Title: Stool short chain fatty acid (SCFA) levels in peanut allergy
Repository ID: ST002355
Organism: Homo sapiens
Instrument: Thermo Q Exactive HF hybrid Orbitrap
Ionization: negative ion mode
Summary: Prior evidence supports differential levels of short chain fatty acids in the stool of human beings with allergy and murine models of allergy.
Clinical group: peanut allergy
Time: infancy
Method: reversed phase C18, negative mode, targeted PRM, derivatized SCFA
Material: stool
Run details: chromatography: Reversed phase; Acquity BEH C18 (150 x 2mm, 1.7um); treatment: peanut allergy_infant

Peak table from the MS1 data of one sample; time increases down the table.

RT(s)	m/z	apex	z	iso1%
490	211.0972	1.1e4	-	-
490	394.8915	1.1e4	-	-
490	185.0813	1.0e4	-	-
490	218.9701	9.0e3	-	-
490	213.0226	8.7e3	-	-
490	390.9018	8.1e3	-	-
490	292.9089	8.1e3	-	-
490	174.8864	2.2e4	-	-
490	154.9178	1.6e4	-	-
490	181.9465	1.5e4	-	-
490	352.9493	1.5e4	-	-
490	185.9155	1.2e4	-	-
490	272.8991	1.0e4	-	-
490	282.9365	7.2e3	-	-
490	393.1723	1.0e4	-	-
490	151.0391	8.9e3	-	-
490	176.8834	8.6e3	-	-
490	364.8780	7.1e3	-	-
490	255.0576	2.8e4	-	-
490	427.1800	1.2e4	-	-
491	252.9966	2.5e4	-	-
491	264.0626	2.1e4	-	-
491	427.9885	1.9e4	-	-
491	343.8674	1.6e4	-	-
491	490.1994	2.8e4	-	-
491	312.1724	2.4e4	-	-
491	246.8864	2.4e4	-	-
491	206.0567	2.4e4	-	-
491	480.1755	2.2e4	-	-
491	317.0036	2.8e4	-	-
491	442.8944	2.7e4	-	-
491	444.1277	2.3e4	-	-
491	208.9332	2.1e4	-	-
491	182.9767	1.8e4	-	-
492	243.9465	3.0e4	-	-
492	365.1407	2.5e4	-	-
492	395.0200	2.5e4	-	-
492	302.8992	2.2e4	-	-
492	307.0316	2.0e4	-	-
492	323.0013	3.1e4	-	-
